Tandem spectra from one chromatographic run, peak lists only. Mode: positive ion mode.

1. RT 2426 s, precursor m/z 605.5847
346.367 999
299.246 957
570.575 834
80.942 253
97.089 251
265.283 218
69.045 205
83.099 202
109.135 181
135.009 158
70.981 142
67.008 132
225.251 117
272.056 105
123.076 104
267.303 103
84.953 98
264.241 91
136.933 86
149.138 65
153.104 63
120.952 63

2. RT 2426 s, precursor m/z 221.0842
149.019 999
91.047 237
73.064 236
209.048 108
93.040 96
75.067 90
121.143 70
57.034 70
177.063 50
109.101 46
44.942 40

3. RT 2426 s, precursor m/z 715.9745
509.886 999
425.841 926
467.798 820
383.757 761
577.985 583
605.039 508
398.836 412
513.839 344
369.277 333
482.959 306
440.877 302
562.966 266
541.712 249
542.042 234
563.984 174
355.988 174
424.714 167
466.899 152
508.897 146
439.873 136
521.083 125
591.111 119

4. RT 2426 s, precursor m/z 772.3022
184.031 999
268.277 295
239.085 230
221.079 220
225.044 218
299.021 171
489.983 169
295.083 130
728.338 124
369.098 119
149.043 96
167.022 62
313.102 53
97.121 48
294.175 47
772.294 40

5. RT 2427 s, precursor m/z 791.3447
184.073 999
315.241 430
314.269 347
775.426 143
521.357 92
86.094 76
519.436 73
651.539 53
733.794 40

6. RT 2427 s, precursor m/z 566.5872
566.581 999
219.196 343
85.089 259
310.330 256
81.097 212
97.133 189
123.156 175
153.160 170
135.110 160
121.128 153
71.027 149
209.122 144
237.049 141
109.130 140
271.149 131
111.146 127
163.059 127
83.019 121
524.824 121
507.258 120
549.459 113
496.801 111

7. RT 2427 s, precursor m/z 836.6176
184.063 999
654.641 370
778.673 298
86.098 73
185.040 63

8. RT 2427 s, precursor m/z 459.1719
225.052 999
383.370 961
226.030 859
300.041 857
239.034 836
148.933 703
240.072 680
158.980 602
167.072 557
299.017 540
149.949 390
221.063 386
222.146 351
221.816 351
296.099 342
73.045 270
91.078 246
168.044 238
295.151 159
370.131 151
119.132 139
267.269 120

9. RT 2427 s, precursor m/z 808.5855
184.064 999
625.661 133
146.909 64
86.099 62
749.504 56
603.509 44

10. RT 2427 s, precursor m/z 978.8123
100.089 999
648.585 336
201.082 214
673.496 211
601.615 200
808.652 151
628.474 132
798.416 127
133.071 122
666.661 120
413.193 117
826.487 115
837.548 112
649.272 111
296.897 109
848.923 109
675.772 106
603.453 106
742.599 103
462.176 102
570.781 101
943.882 101

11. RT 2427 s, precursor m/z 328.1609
239.009 999
221.033 691
225.157 323
72.968 155
98.966 149
56.964 83
233.098 81
91.001 79
234.174 65
154.028 64
252.102 63
111.103 53
95.105 51
152.953 49

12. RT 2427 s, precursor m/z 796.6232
184.119 999
523.485 185
524.583 169
184.960 154
551.533 113
522.415 72
525.577 68
109.095 64
552.564 53
496.537 50
522.732 49
526.496 47
86.006 46
579.614 45
553.543 43
497.324 42

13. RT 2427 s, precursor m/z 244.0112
83.032 999
55.011 796
73.010 270
159.948 182
215.918 66
216.271 62
129.841 54
225.958 42

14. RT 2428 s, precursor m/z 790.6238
184.051 999
185.061 251
186.029 97
731.541 86
86.032 65
607.464 46

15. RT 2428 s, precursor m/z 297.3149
227.087 999
91.021 267
225.025 262
73.026 221
56.999 211
81.056 178
225.968 177
229.008 168
68.994 152
83.091 117
280.856 117
97.125 115
121.036 107
111.044 100
283.239 97
95.110 93
93.064 77
282.841 70
85.088 67
198.987 64
139.118 59
78.928 58

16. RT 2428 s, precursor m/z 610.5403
355.036 999
575.541 314
284.999 299
239.085 189
221.124 174
313.200 146
510.869 122
73.034 112
337.039 97
414.966 97
299.000 95
339.090 66
311.167 64
592.409 61
80.967 61
167.084 61
97.126 54
254.006 53
133.125 51
542.869 47
301.078 46
401.350 44

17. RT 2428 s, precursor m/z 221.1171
91.006 999
72.956 972
92.089 738
74.024 504
180.172 137
86.962 125
56.956 108
207.993 81
96.013 63
161.965 58
94.980 53
203.997 52
165.908 51
176.138 49
137.058 47
164.930 46
194.021 43
138.027 42

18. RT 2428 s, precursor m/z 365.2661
196.992 999
70.972 821
123.051 644
95.065 604
347.245 593
279.831 586
309.214 571
305.254 545
137.100 540
149.939 496
149.029 454
347.692 428
143.015 410
111.136 399
224.178 396
68.997 385
179.173 380
337.091 369
280.166 366
259.179 363
56.906 362
101.078 327

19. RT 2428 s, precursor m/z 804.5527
621.493 999
745.588 317
495.300 255
551.386 228
607.387 227
184.082 163
146.935 130
599.654 116
663.423 105
86.027 97
621.945 68
141.991 57
439.188 42

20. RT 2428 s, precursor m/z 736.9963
658.855 999
616.804 518
510.811 468
620.001 463
469.031 387
482.900 328
525.658 284
580.575 284
584.831 257
399.729 249
413.366 246
403.494 238
608.371 228
517.876 215
486.068 199
426.795 198
514.051 196
333.003 188
467.953 175
367.972 167
441.846 153
552.805 151

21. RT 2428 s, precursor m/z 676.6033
369.343 999
552.984 767
384.859 587
426.909 481
468.844 478
525.876 430
510.910 406
356.876 222
399.930 185
184.050 179
441.961 125
483.795 115
147.013 98
175.135 92
584.941 90
400.960 85
161.165 83
287.193 80
189.146 77
442.851 76
134.976 63
369.903 61

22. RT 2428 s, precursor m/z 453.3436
435.351 999
336.216 302
209.197 261
210.223 214
417.451 211
100.099 123
69.082 109
225.963 97
226.289 90
389.660 82
113.142 80
327.125 73
411.024 72
436.245 70
368.960 62
351.092 59
56.914 59
175.161 58
393.684 58
70.997 55
83.086 55
133.079 55

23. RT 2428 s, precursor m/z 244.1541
83.044 999
54.971 885
72.963 188
159.917 160
216.011 88
112.030 69

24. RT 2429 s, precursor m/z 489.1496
489.147 999
411.074 217
418.916 166
123.037 145
105.001 145
119.066 75
401.041 62
377.261 44
429.200 31
433.434 29
90.989 29
425.341 28
359.099 26
73.076 24
74.011 24
471.382 24
419.461 23
392.877 22
202.102 21
471.016 20
81.074 20
216.202 19

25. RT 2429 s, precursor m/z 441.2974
98.988 999
352.113 440
381.388 68
159.009 57

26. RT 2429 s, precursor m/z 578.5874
536.894 999
95.084 818
495.012 615
97.087 588
81.032 562
71.023 471
83.019 465
109.093 404
67.063 358
135.096 325
266.147 314
494.552 291
565.004 285
85.049 258
265.234 251
123.158 238
69.046 237
111.066 232
480.558 222
122.126 166
121.103 159
239.220 134

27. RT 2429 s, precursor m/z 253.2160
197.165 999
98.994 989
56.978 795
141.117 675
94.982 328
137.074 291
179.001 278
235.141 274
155.046 262
123.030 241
109.097 227
68.976 223
83.019 216
81.102 210
211.094 207
96.919 180
135.105 158
85.113 145
192.929 143
121.097 140
54.956 139
67.021 132

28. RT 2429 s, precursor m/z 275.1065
275.108 999
105.005 829
196.945 463
123.106 258
257.211 193
109.090 168
149.047 152
135.130 131
165.055 131
69.101 124
95.073 124
85.030 109
57.055 105
173.121 99
201.130 95
246.901 93
80.955 92
82.999 91
177.014 82
150.915 68
154.940 67
133.050 67

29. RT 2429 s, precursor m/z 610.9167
356.046 999
354.996 387
355.320 322
514.752 150
468.732 142
299.807 121
284.832 120
73.019 103
511.239 101
542.914 98
384.654 91
414.853 90
345.010 88
91.101 88
285.946 87
221.067 86
526.908 84
426.828 82
285.182 81
298.891 77
510.695 77
399.730 74

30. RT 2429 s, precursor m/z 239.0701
239.072 999
221.137 660
91.055 322
73.017 275
89.077 195
56.955 191
105.039 136
95.089 122
59.035 78
119.071 73
81.105 68
69.075 67
132.986 64
149.013 63
70.955 61
121.096 55
203.120 54
165.204 54
96.998 53
83.065 49
54.944 46
109.049 44

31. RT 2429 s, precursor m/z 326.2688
241.965 999
58.928 615
88.067 561
121.088 312
56.950 243
183.081 198
88.983 174
71.013 169
117.023 165
284.107 145
147.192 134
95.075 68
62.022 67
268.130 65
82.995 61
266.210 60
80.979 59
161.986 59
256.284 59
45.007 57
265.876 52
142.165 51

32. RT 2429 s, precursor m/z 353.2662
99.058 999
56.907 329
100.009 318
68.994 162
335.024 156
94.972 150
71.076 146
96.987 137
335.334 120
82.952 108
233.115 108
176.922 106
292.873 90
85.078 89
195.042 89
58.934 84
236.906 84
109.074 82
123.006 79
265.169 75
148.977 73
199.009 71

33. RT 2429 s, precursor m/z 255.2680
56.973 999
199.084 951
142.109 542
69.076 523
83.003 495
195.139 478
55.012 437
97.066 420
111.071 354
157.037 334
71.023 296
114.064 289
135.115 289
171.204 288
213.145 283
81.032 282
99.026 256
180.950 232
87.999 230
125.088 207
149.078 206
95.108 199

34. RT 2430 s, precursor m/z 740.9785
183.991 999
617.918 580
493.836 448
536.018 403
508.691 363
451.834 355
409.877 252
467.467 239
424.666 222
509.114 211
522.939 186
423.727 136
618.254 133
513.303 133
600.263 133
439.125 122
109.045 121
466.672 110
525.115 108
224.972 103
576.457 101
507.809 100

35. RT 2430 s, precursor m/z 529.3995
184.035 999
104.118 801
102.101 543
511.351 190
103.085 130
511.759 78
86.100 59

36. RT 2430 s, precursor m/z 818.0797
184.034 999
552.894 545
510.925 344
525.768 236
441.756 178
495.715 173
356.908 167
579.796 159
356.410 157
442.782 155
384.809 151
358.991 148
401.055 139
484.773 135
483.774 130
537.751 129
426.874 112
400.682 111
526.636 97
470.829 89
758.030 87
479.882 80

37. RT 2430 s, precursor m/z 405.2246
363.120 999
298.131 909
148.952 766
71.101 746
227.059 545
228.009 504
302.064 456
224.048 426
57.033 366
220.926 361
240.024 344
241.027 339
223.014 338
221.960 288
225.116 273
284.210 272
242.076 271
85.100 251
299.981 250
315.885 227
296.011 226
297.101 225

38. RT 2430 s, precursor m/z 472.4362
356.786 999
102.111 659
472.442 370
231.224 313
430.748 170
384.737 145
73.980 140
455.180 140
384.420 118
123.018 110
408.188 107
356.308 105
401.261 93
383.068 91
445.822 87
454.659 84
105.073 77
385.155 70
126.988 69
343.338 65
374.651 63
293.352 63

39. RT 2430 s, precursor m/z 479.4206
142.014 999
88.120 211
297.979 141
240.996 138
240.080 130
300.946 128
372.291 126
227.039 114
297.170 107
238.904 102
224.014 97
222.092 90
301.986 90
412.679 89
299.954 88
299.019 85
221.039 82
370.998 78
335.371 78
166.925 77
225.996 76
151.060 76

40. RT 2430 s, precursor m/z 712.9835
508.004 999
602.905 876
539.837 717
423.800 696
466.077 656
575.979 638
381.925 557
396.708 545
438.850 378
481.046 336
561.867 333
511.794 324
465.143 257
353.830 253
480.675 228
588.898 219
534.075 217
535.024 207
397.716 197
439.289 192
589.240 182
512.371 177

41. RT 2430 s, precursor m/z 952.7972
622.500 999
782.721 905
228.941 720
147.019 624
338.308 605
562.272 602
429.980 599
663.417 577
834.765 559
297.285 540
623.340 540
621.558 506
100.096 476
123.114 461
131.006 441
783.614 431
354.679 420
341.178 412
914.742 402
518.006 380
492.402 380
480.066 370

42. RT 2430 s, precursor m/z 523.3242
94.989 999
85.069 752
71.010 704
211.225 616
109.097 577
56.960 525
123.079 485
239.299 405
184.013 362
68.961 357
111.139 323
67.025 310
137.125 210
104.108 157
463.352 131
221.238 103
193.213 97
99.038 96
365.037 73
505.293 66
438.680 65
360.234 64

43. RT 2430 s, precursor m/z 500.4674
74.041 999
203.111 121
185.030 66
102.088 56

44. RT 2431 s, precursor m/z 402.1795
296.083 999
226.058 957
225.012 727
240.068 723
99.034 624
222.115 596
239.079 557
221.067 421
300.028 400
148.980 306
294.983 278
171.125 276
314.089 224
167.064 196
91.045 165
99.951 161
228.105 152
298.989 142
72.989 132
150.037 130
185.029 126
227.094 118

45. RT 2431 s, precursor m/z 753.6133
184.057 999
185.052 278
185.991 140
570.583 64

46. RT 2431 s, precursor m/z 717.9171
512.979 999
470.815 924
428.791 795
386.742 617
608.001 606
370.431 588
523.762 531
580.933 430
717.912 386
544.855 383
371.384 358
485.806 347
443.690 346
516.710 329
184.074 316
358.704 305
566.158 289
495.755 266
593.770 254
401.696 221
538.809 216
565.794 216

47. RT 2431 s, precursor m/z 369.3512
129.088 999
111.040 712
285.033 439
147.034 421
101.006 417
72.964 266
91.047 260
357.786 253
71.071 214
56.957 181
355.036 153
301.016 151
148.961 145
167.084 93
151.041 82
298.992 81
268.956 61
169.057 57
83.040 51
54.941 47
149.989 41

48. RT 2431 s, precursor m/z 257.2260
56.918 999
109.121 718
147.069 644
94.978 626
81.112 612
161.057 570
201.186 529
175.120 502
173.130 451
71.023 434
83.114 430
123.086 423
183.112 392
133.096 359
159.096 331
54.960 329
215.205 320
108.088 304
187.090 284
97.010 281
120.913 276
141.993 270

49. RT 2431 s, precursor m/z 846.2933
549.605 999
575.562 779
547.578 710
573.505 611
601.560 574
81.021 132
109.089 122
121.103 84
123.133 77
97.113 77
83.093 70
265.244 66
263.272 66
135.152 53
137.135 52
239.259 52
149.094 50

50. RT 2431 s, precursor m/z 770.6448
184.020 999
74.058 742
185.066 213
506.821 55
146.966 53
647.488 51
125.007 48

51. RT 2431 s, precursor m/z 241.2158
69.039 999
56.893 882
223.128 794
81.113 620
105.067 614
54.970 550
83.070 529
157.095 514
110.960 501
71.034 487
114.006 484
90.983 480
121.037 450
109.053 433
135.130 397
100.029 363
158.988 351
94.936 328
84.983 327
185.116 306
93.071 284
107.102 247

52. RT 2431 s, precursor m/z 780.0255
184.004 999
514.809 479
610.030 451
472.946 393
517.816 357
513.793 339
583.092 338
721.429 288
567.851 286
502.875 265
127.023 252
430.896 251
596.571 250
582.762 247
487.915 239
484.539 233
512.908 215
238.817 212
597.840 206
515.392 205
524.844 205
657.020 205

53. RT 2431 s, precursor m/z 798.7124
183.957 999
185.009 107
86.084 92

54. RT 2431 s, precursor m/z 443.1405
203.106 999
185.136 273
139.101 136
71.052 117
56.941 68
121.109 47

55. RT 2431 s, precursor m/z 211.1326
105.000 999
95.125 575
109.084 545
149.103 506
123.078 492
155.009 398
151.051 315
57.007 304
91.009 296
183.143 282
81.079 271
71.088 230
193.081 224
168.988 218
141.116 191
137.022 187
69.090 182
106.935 165
132.992 163
97.083 144
67.007 137
135.138 132

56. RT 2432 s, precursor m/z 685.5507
570.633 999
355.003 112
360.234 96
430.032 93
429.176 87
358.896 65
356.090 61
90.931 57
95.037 53
412.486 53
239.056 44
359.856 41
298.897 40

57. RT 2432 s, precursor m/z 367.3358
197.019 999
147.121 508
161.108 471
109.085 386
135.025 376
81.051 265
175.201 237
159.032 237
68.993 230
149.074 214
121.138 198
243.288 194
215.038 186
123.126 174
173.048 173
107.067 172
57.010 169
285.176 168
83.090 164
257.112 158
163.148 152
203.202 148

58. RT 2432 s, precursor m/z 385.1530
227.085 999
225.039 505
241.079 437
223.000 431
301.106 400
226.049 327
239.040 321
358.887 312
91.042 286
72.973 260
149.017 240
167.073 222
221.057 180
239.955 166
299.079 159
296.936 148
228.967 141
150.996 138
169.054 111
300.007 85
358.404 82
222.041 79

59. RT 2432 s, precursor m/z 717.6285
371.377 999
370.389 880
184.055 563
372.309 370
369.219 260
147.120 202
512.998 184
135.054 158
175.201 157
161.149 154
162.152 151
607.955 148
136.058 144
593.505 133
216.242 123
288.352 120
244.148 119
148.163 115
81.056 102
469.874 100
565.891 96
83.071 79

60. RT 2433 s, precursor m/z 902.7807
102.119 999
74.015 529
184.134 142
85.042 102
75.069 99
627.528 79
341.694 41

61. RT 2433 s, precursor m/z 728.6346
337.181 999
183.963 579
369.343 414
313.376 309
341.329 268
339.091 198
66.974 195
213.074 190
95.084 179
83.068 178
427.149 168
693.419 167
565.551 159
101.994 157
483.390 149
694.195 148
426.417 141
85.065 140
666.509 135
482.678 125
347.268 124
109.109 124

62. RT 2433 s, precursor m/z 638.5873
369.325 999
339.349 396
603.577 276
161.081 103
229.218 103
386.722 91
620.663 83
175.111 67
135.147 63
487.220 56
312.372 53
147.157 52
149.096 50
341.346 48
540.673 44
582.348 42

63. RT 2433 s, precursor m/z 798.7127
184.073 999
85.979 45
543.434 43
521.479 40

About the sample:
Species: Homo sapiens
Acquired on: Orbitrap Eclipse
Method: MS/MS in quadrupole linear ion trap
Material: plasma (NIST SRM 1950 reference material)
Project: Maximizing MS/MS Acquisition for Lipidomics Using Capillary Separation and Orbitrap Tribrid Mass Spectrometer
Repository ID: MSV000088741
